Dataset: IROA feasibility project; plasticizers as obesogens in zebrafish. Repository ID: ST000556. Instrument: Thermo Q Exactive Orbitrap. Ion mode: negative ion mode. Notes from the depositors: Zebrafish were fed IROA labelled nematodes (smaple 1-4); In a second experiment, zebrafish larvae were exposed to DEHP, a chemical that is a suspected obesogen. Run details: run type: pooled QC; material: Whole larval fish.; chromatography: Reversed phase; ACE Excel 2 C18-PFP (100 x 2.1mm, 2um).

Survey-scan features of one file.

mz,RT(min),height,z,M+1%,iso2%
243.113,8.57,8.9e4,1,14,-
195.064,8.57,5.8e4,-,-,-
156.975,8.57,4.4e4,-,-,-
103.014,8.57,2.9e4,-,-,-
110.970,8.57,2.6e4,-,-,-
257.034,8.57,1.5e4,-,-,-
90.998,8.58,1.9e4,-,-,-
112.979,8.58,1.5e4,-,-,-
78.958,8.59,1.9e4,-,-,-
83.036,8.59,1.8e4,-,-,-
198.936,8.60,5.7e4,-,-,-
92.025,8.62,5.0e4,-,-,-
78.958,8.62,1.7e4,-,-,-
172.941,8.62,1.5e4,-,-,-
175.097,8.63,4.3e4,-,-,-
361.224,8.65,6.1e4,1,25,-
88.003,8.65,1.1e5,-,-,-
97.040,8.65,2.3e4,-,-,-
72.992,8.65,1.9e4,-,-,-
240.928,8.66,1.5e4,-,-,-
304.914,8.68,7.6e4,-,-,-
78.958,8.68,1.5e4,-,-,-
90.998,8.70,2.2e4,-,-,-
226.928,8.71,2.0e4,-,-,-
92.025,8.72,5.5e4,1,9,-
182.989,8.72,1.4e5,-,-,-
361.224,8.73,1.4e5,1,19,2
93.007,8.73,4.6e4,-,-,-
217.108,8.74,3.1e4,-,-,-
78.958,8.74,1.7e4,-,-,-
228.994,8.74,3.2e4,-,-,-
187.097,8.74,2.2e4,-,-,-
261.135,8.74,2.1e4,-,-,-
99.019,8.75,1.8e4,-,-,-
239.054,8.75,2.3e4,-,-,-
176.960,8.76,3.8e4,-,-,-
481.265,8.76,1.9e4,1,31,-
127.076,8.77,1.9e4,-,-,-
231.932,8.77,2.1e4,-,-,-
78.958,8.77,1.6e4,-,-,-
157.087,8.78,2.6e4,-,-,-
92.007,8.78,7.1e4,-,-,-
112.989,8.78,6.1e4,-,-,-
90.998,8.79,2.1e4,-,-,-
92.025,8.80,5.0e4,-,-,-
307.112,8.80,2.5e4,1,11,-
343.089,8.80,2.3e4,-,-,-
279.135,8.81,7.2e4,1,15,-
89.024,8.81,2.7e4,-,-,-
88.003,8.82,8.1e4,-,-,-
175.959,8.84,8.8e4,-,-,-
305.161,8.84,1.7e4,-,-,-
88.003,8.84,7.8e4,-,-,-
102.949,8.87,1.8e4,-,-,-
259.119,8.88,1.8e4,-,-,-
92.025,8.88,5.2e4,-,-,-
201.114,8.88,3.1e4,-,-,-
78.958,8.89,1.7e4,-,-,-
261.135,8.90,9.1e4,1,13,-
78.958,8.91,1.5e4,-,-,-
158.979,8.92,9.7e4,-,-,-
92.007,8.92,8.2e4,-,-,-
92.025,8.92,4.9e4,1,3,-
94.980,8.92,1.6e4,-,-,-
166.924,8.93,5.6e4,-,-,-
90.998,8.93,2.2e4,-,-,-
361.224,8.94,5.6e4,1,20,-
92.025,8.94,4.8e4,-,-,-
93.007,8.95,3.6e4,-,-,-
232.915,8.95,3.1e4,-,-,-
112.979,8.96,1.9e4,-,-,-
243.946,8.96,1.7e4,-,-,-
78.958,8.96,1.6e4,-,-,-
310.930,8.97,8.0e4,1,9,-
372.902,8.97,2.5e4,-,-,-
164.957,8.97,6.2e4,-,-,-
92.025,8.97,5.3e4,-,-,-
258.916,8.98,1.9e4,-,-,-
300.901,8.99,1.7e4,-,-,-
231.124,9.01,2.2e4,-,-,-
91.026,9.01,1.6e4,-,-,-
223.028,9.02,2.0e4,-,-,-
241.038,9.02,3.4e4,1,8,-
429.210,9.02,2.1e4,-,-,-
287.045,9.02,1.6e4,-,-,-
92.025,9.05,5.5e4,-,-,-
112.989,9.06,5.7e4,-,-,-
151.040,9.06,2.2e4,-,-,-
90.998,9.06,2.2e4,-,-,-
78.958,9.07,1.6e4,-,-,-
92.007,9.07,8.1e4,-,-,-
440.888,9.07,1.9e4,-,-,-
82.971,9.09,1.5e4,-,-,-
92.025,9.10,5.2e4,-,-,-
176.952,9.10,2.0e4,-,-,-
149.024,9.11,3.6e4,-,-,-
83.036,9.12,1.6e4,-,-,-
78.958,9.13,2.0e4,-,-,-
234.096,9.15,1.6e4,-,-,-
242.114,9.16,2.4e4,-,-,-
90.998,9.16,2.3e4,-,-,-
112.952,9.17,1.5e4,-,-,-
88.003,9.17,5.3e4,-,-,-
92.025,9.18,5.9e4,-,-,-
251.130,9.19,2.6e4,-,-,-
83.036,9.20,1.7e4,-,-,-
178.949,9.21,6.2e4,-,-,-
252.137,9.21,1.7e4,-,-,-
93.007,9.22,3.6e4,-,-,-
243.124,9.23,5.1e4,1,15,-
253.145,9.23,2.7e4,-,-,-
271.050,9.24,3.6e4,1,14,-
277.067,9.24,2.7e4,1,16,-
163.116,9.27,5.9e4,-,-,-
78.958,9.27,1.6e4,-,-,-
145.087,9.28,6.2e4,1,10,-
160.976,9.29,1.8e4,-,-,-
90.998,9.30,2.4e4,-,-,-
78.958,9.30,1.6e4,-,-,-
87.008,9.32,3.3e4,-,-,-
78.958,9.36,1.5e4,-,-,-
130.965,9.36,1.7e4,-,-,-
241.039,9.36,1.7e4,-,-,-
223.028,9.36,1.6e4,-,-,-
92.025,9.37,5.1e4,-,-,-
199.097,9.38,4.5e4,1,13,-
92.928,9.39,1.7e4,-,-,-
243.124,9.44,3.0e4,-,-,-
83.036,9.44,1.6e4,-,-,-
94.980,9.48,1.8e4,-,-,-
112.999,9.48,7.2e4,-,-,-
214.144,9.48,2.8e4,1,10,-
169.087,9.48,2.0e4,-,-,-
343.213,9.49,7.4e4,1,17,-
197.963,9.49,4.2e4,-,-,-
227.093,9.50,8.1e4,1,12,-
92.025,9.50,6.1e4,-,-,-
129.019,9.50,1.5e4,-,-,-
112.989,9.51,6.2e4,-,-,-
90.998,9.54,2.3e4,-,-,-
189.017,9.55,2.9e4,1,8,-
121.030,9.56,6.3e4,1,4,-
83.036,9.57,1.9e4,-,-,-
82.971,9.58,1.6e4,-,-,-
94.980,9.58,1.5e4,-,-,-
243.124,9.58,3.3e4,-,-,-
92.025,9.60,5.3e4,-,-,-
92.007,9.61,8.3e4,-,-,-
219.893,9.61,1.8e4,-,-,-
452.922,9.62,1.9e4,-,-,-
84.990,9.63,2.1e4,-,-,-
343.213,9.65,3.0e4,-,-,-
226.966,9.65,1.9e4,-,-,-
112.989,9.68,5.9e4,-,-,-
189.114,9.70,3.3e4,-,-,-
159.102,9.70,8.7e4,1,9,-
235.117,9.70,3.4e4,-,-,-
199.097,9.70,1.8e4,-,-,-
78.958,9.70,1.6e4,-,-,-
237.113,9.70,8.7e4,1,13,-
145.052,9.71,4.8e4,-,-,-
121.944,9.72,1.6e4,-,-,-
171.103,9.72,5.5e4,-,-,-
159.980,9.73,1.6e4,-,-,-
153.075,9.74,7.5e4,-,-,-
193.090,9.74,2.5e4,-,-,-
144.992,9.76,1.7e4,-,-,-
93.007,9.77,3.7e4,-,-,-
113.016,9.77,1.6e4,-,-,-
78.958,9.77,1.5e4,-,-,-
309.101,9.78,2.5e4,-,-,-
92.025,9.79,5.5e4,-,-,-
83.036,9.80,1.9e4,-,-,-
213.114,9.80,1.5e4,-,-,-
128.959,9.82,1.9e4,-,-,-
85.004,9.85,1.4e5,-,-,-
170.944,9.85,3.1e4,-,-,-
127.077,9.85,1.6e4,-,-,-
119.947,9.86,4.3e4,-,-,-
146.966,9.86,4.2e4,-,-,-
112.989,9.86,6.0e4,-,-,-
223.096,9.86,3.1e4,-,-,-
187.134,9.89,2.6e4,-,-,-
92.928,9.89,1.6e4,-,-,-
92.025,9.89,5.3e4,1,5,-
228.994,9.90,3.5e4,-,-,-
92.007,9.90,7.8e4,-,-,-
378.919,9.90,4.9e4,1,10,-
78.958,9.93,1.5e4,-,-,-
253.108,9.94,2.4e4,1,23,-
227.030,9.94,1.7e4,1,16,-
201.005,9.94,2.9e4,-,-,-
97.059,9.95,5.6e4,1,5,-
343.213,9.95,3.7e4,1,21,-
92.007,9.95,8.2e4,-,-,-
271.008,9.95,4.4e4,1,14,-
247.064,9.95,2.2e4,-,-,-
277.024,9.96,1.1e5,1,12,-
304.082,9.96,9.8e4,-,-,-
199.008,9.96,9.1e4,1,11,-
